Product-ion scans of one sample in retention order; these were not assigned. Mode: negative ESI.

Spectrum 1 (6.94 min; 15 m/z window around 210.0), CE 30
57.0 (17.6),
59.0 (10.6),
80.0 (10.1),
93.0 (11.3),
119.0 (16.4),
135.0 (9.7),
143.0 (9.6),
144.0 (100.0),
145.0 (10.1),
153.0 (12.5),
163.0 (9.5),
169.0 (43.0),
171.0 (14.5),
172.0 (10.2),
181.0 (78.6),
182.0 (14.6),
183.0 (19.4),
183.0 (44.1),
198.0 (72.4),
204.0 (55.1),
207.0 (28.3),
207.1 (16.1)

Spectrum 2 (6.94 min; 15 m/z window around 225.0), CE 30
97.1 (12.3),
103.0 (30.7),
119.0 (20.8),
131.0 (82.6),
132.0 (11.3),
133.0 (42.5),
147.0 (26.6),
149.0 (15.4),
153.0 (23.6),
159.0 (48.4),
160.0 (10.6),
161.0 (13.3),
167.0 (44.8),
178.9 (17.1),
181.0 (66.9),
183.0 (12.4),
195.0 (100.0),
196.0 (13.9),
196.9 (59.3),
197.0 (15.9),
197.0 (51.5),
223.0 (10.2)

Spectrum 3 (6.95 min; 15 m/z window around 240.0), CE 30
57.0 (5.4),
59.0 (5.2),
87.0 (17.7),
97.1 (5.0),
103.0 (13.3),
119.0 (17.4),
131.0 (18.7),
133.0 (6.4),
147.0 (100.0),
159.0 (5.3),
168.9 (5.4),
175.0 (70.2),
178.9 (7.2),
181.0 (5.2),
189.0 (9.7),
196.9 (33.6),
209.0 (8.2),
211.0 (21.1),
217.0 (15.1),
219.0 (6.7),
239.0 (6.2),
239.1 (4.9)

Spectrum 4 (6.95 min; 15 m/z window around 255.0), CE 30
89.0 (1.3),
93.0 (1.1),
103.0 (9.1),
105.0 (1.3),
117.0 (8.2),
118.0 (1.2),
121.0 (3.2),
131.0 (15.7),
132.0 (2.9),
133.0 (2.3),
147.0 (1.7),
148.9 (1.7),
159.0 (2.7),
161.0 (1.8),
175.0 (1.5),
175.0 (1.4),
189.0 (1.9),
203.0 (2.1),
215.0 (2.8),
217.0 (1.1),
231.0 (2.6),
255.2 (100.0)

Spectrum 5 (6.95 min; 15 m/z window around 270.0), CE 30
97.0 (16.9),
103.0 (26.6),
105.0 (6.9),
117.0 (9.6),
119.0 (13.2),
121.0 (6.8),
121.0 (5.3),
123.0 (6.3),
127.1 (6.6),
131.0 (100.0),
132.0 (13.7),
133.0 (26.3),
134.0 (7.1),
147.0 (44.5),
159.0 (55.0),
160.0 (9.3),
161.0 (15.1),
175.0 (26.4),
220.9 (7.6),
248.9 (6.2),
265.1 (9.6),
269.2 (29.5)

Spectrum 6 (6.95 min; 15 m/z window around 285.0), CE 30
62.0 (2.1),
87.0 (2.2),
103.0 (12.3),
105.0 (2.7),
115.0 (3.8),
119.0 (16.8),
131.0 (47.3),
132.0 (5.8),
133.0 (17.4),
136.9 (4.0),
147.0 (100.0),
148.0 (2.6),
159.0 (17.0),
160.0 (2.7),
161.0 (9.9),
175.0 (60.7),
220.9 (2.1),
248.9 (2.6),
276.9 (2.4),
281.2 (8.5),
283.3 (72.5),
284.3 (15.3)

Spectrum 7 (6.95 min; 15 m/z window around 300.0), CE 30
62.0 (1.0),
119.0 (14.5),
136.9 (2.5),
147.0 (100.0),
148.0 (2.7),
164.9 (1.4),
175.0 (79.6),
176.0 (2.6),
220.9 (1.6),
248.9 (1.3),
284.0 (4.1),
295.3 (1.0),
297.2 (3.0),
297.2 (1.1)

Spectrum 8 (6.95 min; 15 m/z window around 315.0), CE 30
57.0 (5.9),
62.0 (15.4),
97.0 (4.2),
99.0 (5.1),
119.0 (8.9),
123.0 (4.3),
147.0 (49.9),
151.0 (22.7),
161.0 (8.8),
164.0 (4.0),
175.0 (33.1),
178.9 (11.3),
183.0 (57.1),
184.0 (6.3),
189.0 (6.7),
191.9 (6.8),
197.0 (3.9),
264.9 (5.0),
311.2 (100.0),
311.3 (5.1),
312.2 (21.4),
313.2 (6.7)

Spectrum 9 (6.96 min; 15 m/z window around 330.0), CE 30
69.0 (5.4),
75.0 (5.6),
87.0 (4.5),
91.8 (3.9),
93.0 (5.8),
101.0 (3.6),
147.0 (5.9),
175.0 (3.9),
183.0 (44.0),
184.0 (7.9),
236.9 (3.6),
295.2 (6.1),
311.3 (15.2),
312.3 (6.1),
325.2 (76.5),
325.3 (22.9),
326.2 (17.8),
326.3 (4.1),
327.3 (100.0),
328.3 (31.6),
329.3 (24.6),
330.3 (6.5)

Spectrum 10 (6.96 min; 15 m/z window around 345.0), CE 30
57.0 (11.2),
87.0 (18.6),
103.0 (9.8),
147.0 (28.9),
175.0 (12.4),
181.0 (13.1),
183.0 (91.9),
184.0 (13.8),
195.0 (9.4),
220.9 (19.9),
266.9 (20.0),
282.9 (10.7),
283.3 (19.5),
310.9 (25.4),
311.3 (10.8),
324.9 (16.6),
339.2 (100.0),
339.3 (10.8),
339.3 (14.0),
340.2 (26.8),
343.3 (57.4),
344.3 (12.5)

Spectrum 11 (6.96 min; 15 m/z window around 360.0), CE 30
57.0 (14.3),
87.0 (14.7),
119.0 (16.5),
131.0 (34.9),
133.0 (16.4),
147.0 (100.0),
159.0 (23.2),
161.0 (13.2),
164.9 (13.4),
175.0 (76.3),
181.0 (13.6),
195.0 (16.9),
196.9 (15.5),
220.9 (26.3),
234.9 (14.8),
236.9 (14.5),
264.9 (20.4),
266.9 (23.0),
276.9 (14.9),
310.9 (17.0),
324.9 (16.7),
326.9 (23.5)

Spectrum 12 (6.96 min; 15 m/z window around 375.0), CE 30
57.0 (4.6),
59.0 (5.5),
81.0 (7.6),
83.0 (20.8),
87.0 (6.2),
97.1 (4.7),
119.0 (10.4),
131.0 (5.1),
133.0 (3.7),
147.0 (100.0),
175.0 (84.2),
196.9 (5.5),
210.1 (16.8),
217.0 (4.3),
220.9 (7.4),
236.9 (13.3),
264.9 (21.6),
280.9 (6.8),
304.9 (14.9),
326.9 (6.1),
340.9 (4.3),
373.2 (7.7)

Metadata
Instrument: Thermo Q Exactive Orbitrap
Method: negative ion mode, C18 reversed phase
Run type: standard
Material: small molecule standard mixes
Run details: pulldowngroup: standards; sample source: standards (STD)
Title: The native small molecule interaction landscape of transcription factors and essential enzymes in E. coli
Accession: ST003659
